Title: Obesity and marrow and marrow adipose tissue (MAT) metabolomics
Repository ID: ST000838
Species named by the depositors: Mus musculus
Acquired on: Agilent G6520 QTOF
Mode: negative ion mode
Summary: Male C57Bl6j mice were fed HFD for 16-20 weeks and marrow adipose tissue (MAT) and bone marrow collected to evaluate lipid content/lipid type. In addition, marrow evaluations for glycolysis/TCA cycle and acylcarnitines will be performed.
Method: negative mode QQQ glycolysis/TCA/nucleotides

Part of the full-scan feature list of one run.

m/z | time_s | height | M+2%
444.976 | 1983 | 9.1e2 | -
444.242 | 1983 | 8.6e2 | -
136.935 | 1983 | 8.3e2 | -
177.042 | 1984 | 1.0e3 | -
195.033 | 1987 | 9.6e2 | -
330.978 | 1988 | 1.4e3 | -
235.923 | 1989 | 8.1e2 | -
208.073 | 1990 | 1.3e3 | -
341.037 | 1990 | 1.1e3 | -
501.264 | 1993 | 1.0e3 | -
233.061 | 1993 | 7.9e2 | -
304.066 | 1993 | 7.9e2 | -
293.178 | 1994 | 9.8e2 | -
253.218 | 1994 | 9.3e2 | -
529.287 | 1994 | 8.3e2 | -
346.880 | 1995 | 8.0e2 | -
472.250 | 1996 | 8.3e2 | -
288.070 | 1997 | 1.2e3 | -
313.910 | 1997 | 1.1e3 | -
276.934 | 1997 | 8.7e2 | -
293.895 | 2000 | 8.2e2 | -
255.823 | 2001 | 7.9e2 | -
281.248 | 2002 | 8.8e2 | -
472.242 | 2005 | 7.9e2 | -
177.039 | 2006 | 1.2e3 | -
195.035 | 2006 | 7.9e2 | -
259.923 | 2007 | 1.2e3 | -
250.040 | 2007 | 1.0e3 | -
281.251 | 2009 | 9.1e2 | -
503.276 | 2010 | 1.3e3 | -
288.066 | 2012 | 1.1e3 | -
250.981 | 2015 | 1.2e3 | -
177.042 | 2015 | 9.4e2 | -
501.265 | 2015 | 8.9e2 | -
290.909 | 2016 | 1.5e3 | -
329.093 | 2016 | 1.1e3 | -
209.064 | 2016 | 8.5e2 | -
472.249 | 2016 | 7.8e2 | -
260.920 | 2017 | 8.2e2 | -
293.893 | 2018 | 8.2e2 | -
389.122 | 2018 | 7.9e2 | -
293.181 | 2018 | 7.7e2 | -
265.150 | 2020 | 1.3e3 | -
388.135 | 2020 | 1.0e3 | -
276.051 | 2021 | 1.3e3 | -
502.255 | 2021 | 8.0e2 | -
250.043 | 2022 | 1.0e3 | -
241.219 | 2022 | 8.4e2 | -
253.018 | 2023 | 1.1e3 | -
331.098 | 2023 | 1.1e3 | -
270.906 | 2025 | 9.5e2 | -
275.106 | 2025 | 9.5e2 | -
332.921 | 2027 | 8.2e2 | -
250.979 | 2028 | 1.0e3 | -
402.998 | 2029 | 9.9e2 | -
212.931 | 2030 | 1.1e3 | -
503.276 | 2031 | 9.2e2 | -
330.979 | 2032 | 1.3e3 | -
341.034 | 2032 | 1.0e3 | -
389.120 | 2032 | 8.3e2 | -
257.927 | 2033 | 1.3e3 | -
250.983 | 2034 | 1.1e3 | -
335.902 | 2035 | 8.6e2 | -
515.278 | 2036 | 8.5e2 | -
501.268 | 2037 | 1.0e3 | -
285.099 | 2037 | 9.8e2 | -
275.109 | 2038 | 7.7e2 | -
370.869 | 2040 | 1.0e3 | -
263.055 | 2041 | 1.0e3 | -
171.140 | 2042 | 9.8e2 | -
332.916 | 2043 | 9.8e2 | -
291.100 | 2043 | 7.8e2 | -
250.043 | 2044 | 9.8e2 | -
472.247 | 2045 | 1.1e3 | -
331.098 | 2045 | 1.0e3 | -
212.934 | 2046 | 1.3e3 | -
233.061 | 2046 | 8.0e2 | -
463.268 | 2046 | 7.7e2 | -
329.095 | 2047 | 1.2e3 | -
270.908 | 2048 | 1.0e3 | -
293.892 | 2049 | 8.2e2 | -
489.279 | 2052 | 1.0e3 | -
326.026 | 2052 | 8.4e2 | -
488.277 | 2055 | 9.8e2 | -
177.042 | 2056 | 9.3e2 | -
250.038 | 2057 | 1.1e3 | -
257.929 | 2058 | 1.3e3 | -
195.034 | 2060 | 8.2e2 | -
341.036 | 2062 | 1.1e3 | -
253.021 | 2062 | 9.7e2 | -
263.058 | 2063 | 9.3e2 | -
326.024 | 2063 | 9.2e2 | -
309.104 | 2063 | 9.2e2 | -
293.893 | 2065 | 7.8e2 | -
250.979 | 2066 | 8.9e2 | -
331.095 | 2067 | 9.9e2 | -
270.900 | 2068 | 1.2e3 | -
388.135 | 2070 | 8.8e2 | -
259.924 | 2074 | 8.9e2 | -
338.900 | 2076 | 9.7e2 | -
297.156 | 2078 | 7.9e2 | -
250.986 | 2079 | 9.9e2 | -
275.105 | 2079 | 9.1e2 | -
290.907 | 2081 | 1.3e3 | -
250.042 | 2081 | 9.8e2 | -
326.026 | 2082 | 9.7e2 | -
341.033 | 2082 | 9.3e2 | -
326.021 | 2083 | 8.5e2 | -
330.981 | 2084 | 1.2e3 | -
212.934 | 2084 | 9.8e2 | -
257.925 | 2086 | 1.0e3 | -
270.906 | 2089 | 1.1e3 | -
332.920 | 2091 | 1.0e3 | -
331.100 | 2091 | 1.0e3 | -
293.895 | 2093 | 7.9e2 | -
250.041 | 2096 | 8.8e2 | -
